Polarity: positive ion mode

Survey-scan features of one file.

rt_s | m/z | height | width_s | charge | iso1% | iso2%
9 | 241.890 | 2.2e1 | 5 | - | - | -
11 | 135.949 | 1.9e1 | 5 | - | - | -
12 | 241.886 | 1.9e1 | 8 | - | - | -
13 | 114.969 | 1.5e1 | 9 | - | - | -
15 | 135.950 | 1.7e1 | 5 | - | - | -
17 | 135.944 | 1.4e1 | 5 | - | - | -
18 | 118.944 | 1.9e1 | 11 | - | - | -
19 | 139.966 | 1.5e1 | 2 | - | - | -
19 | 262.861 | 1.4e1 | 4 | - | - | -
20 | 145.937 | 3.5e1 | 6 | - | - | -
20 | 258.889 | 2.2e1 | 14 | - | - | -
21 | 143.960 | 3.6e1 | 6 | - | - | -
21 | 114.970 | 1.5e1 | 8 | - | - | -
21 | 135.945 | 1.7e1 | 8 | - | - | -
26 | 142.967 | 1.8e1 | 5 | - | - | -
27 | 117.937 | 3.2e1 | 15 | - | - | -
28 | 241.889 | 1.8e1 | 8 | - | - | -
34 | 135.948 | 1.8e1 | 10 | - | - | -
37 | 135.945 | 2.0e1 | 5 | - | - | -
38 | 186.959 | 3.1e1 | 5 | - | - | -
39 | 118.946 | 1.8e1 | 14 | - | - | -
41 | 146.168 | 2.9e1 | 5 | - | - | -
42 | 285.895 | 4.5e1 | 2 | - | - | -
42 | 754.859 | 4.4e1 | 3 | - | - | -
42 | 872.803 | 3.0e1 | 4 | - | - | -
42 | 130.018 | 2.7e1 | 4 | - | - | -
43 | 611.888 | 6.3e1 | 4 | - | - | -
43 | 442.877 | 6.1e1 | 3 | - | - | -
43 | 756.851 | 5.8e1 | 3 | - | - | -
43 | 475.783 | 5.7e1 | 3 | - | - | -
43 | 615.866 | 5.5e1 | 3 | - | - | -
43 | 558.843 | 5.3e1 | 2 | - | - | -
43 | 483.855 | 5.3e1 | 4 | - | - | -
43 | 117.948 | 5.2e1 | 5 | - | - | -
43 | 529.867 | 5.0e1 | 4 | - | - | -
43 | 443.882 | 4.9e1 | 4 | - | - | -
43 | 498.915 | 4.9e1 | 4 | - | - | -
43 | 584.888 | 4.8e1 | 4 | - | - | -
43 | 105.004 | 4.6e1 | 4 | - | - | -
43 | 753.861 | 4.5e1 | 3 | - | - | -
43 | 583.896 | 4.4e1 | 3 | - | - | -
43 | 133.000 | 3.9e1 | 4 | - | - | -
43 | 646.842 | 3.8e1 | 4 | - | - | -
43 | 115.991 | 3.7e1 | 4 | - | - | -
43 | 242.004 | 3.0e1 | 3 | - | - | -
43 | 272.948 | 2.9e1 | 3 | - | - | -
43 | 676.806 | 2.7e1 | 3 | - | - | -
43 | 224.907 | 2.7e1 | 3 | - | - | -
43 | 570.839 | 2.7e1 | 3 | - | - | -
43 | 668.775 | 2.5e1 | 4 | - | - | -
43 | 1014.771 | 2.5e1 | 3 | - | - | -
43 | 867.825 | 2.5e1 | 3 | - | - | -
43 | 354.933 | 2.4e1 | 4 | - | - | -
43 | 841.844 | 2.4e1 | 2 | - | - | -
43 | 903.761 | 2.3e1 | 3 | - | - | -
43 | 589.788 | 2.2e1 | 4 | - | - | -
43 | 302.891 | 2.1e1 | 3 | - | - | -
43 | 186.960 | 2.0e1 | 4 | - | - | -
43 | 110.544 | 1.8e1 | 3 | - | - | -
43 | 481.852 | 6.4e1 | 4 | - | - | -
43 | 100.025 | 6.3e1 | 5 | - | - | -
43 | 301.898 | 5.8e1 | 4 | - | - | -
43 | 496.908 | 5.6e1 | 4 | - | - | -
43 | 452.904 | 5.6e1 | 3 | - | - | -
43 | 785.819 | 5.6e1 | 3 | - | - | -
43 | 871.811 | 5.0e1 | 4 | - | - | -
43 | 787.795 | 3.9e1 | 3 | - | - | -
43 | 472.831 | 3.9e1 | 3 | - | - | -
43 | 759.809 | 3.5e1 | 3 | - | - | -
43 | 569.842 | 3.4e1 | 3 | - | - | -
43 | 637.818 | 3.0e1 | 3 | - | - | -
43 | 712.799 | 2.8e1 | 3 | - | - | -
43 | 297.946 | 2.7e1 | 5 | - | - | -
43 | 110.319 | 2.7e1 | 3 | - | - | -
43 | 828.789 | 2.6e1 | 3 | - | - | -
43 | 617.836 | 2.4e1 | 5 | - | - | -
43 | 358.851 | 2.3e1 | 5 | - | - | -
43 | 709.782 | 2.0e1 | 3 | - | - | -
43 | 940.784 | 1.5e1 | 3 | - | - | -
44 | 528.878 | 5.9e1 | 3 | - | - | -
44 | 123.042 | 4.8e1 | 4 | - | - | -
44 | 453.891 | 4.5e1 | 3 | - | - | -
44 | 328.897 | 2.3e1 | 3 | - | - | -
44 | 156.016 | 2.2e1 | 3 | - | - | -
44 | 512.808 | 2.1e1 | 4 | - | - | -
44 | 725.871 | 2.1e1 | 3 | - | - | -
44 | 1071.749 | 2.1e1 | 2 | - | - | -
44 | 537.885 | 2.0e1 | 3 | - | - | -
44 | 932.741 | 1.8e1 | 4 | - | - | -
44 | 296.945 | 5.7e1 | 2 | - | - | -
44 | 116.987 | 3.0e1 | 5 | - | - | -
44 | 454.887 | 2.7e1 | 3 | - | - | -
44 | 222.910 | 2.5e1 | 4 | - | - | -
44 | 149.956 | 2.3e1 | 3 | - | - | -
44 | 984.804 | 1.8e1 | 3 | - | - | -
51 | 120.066 | 4.4e1 | 2 | - | - | -
51 | 131.055 | 4.6e1 | 4 | - | - | -
51 | 285.014 | 3.0e1 | 2 | - | - | -
51 | 397.862 | 2.8e1 | 3 | - | - | -
52 | 203.055 | 5.1e1 | 3 | - | - | -
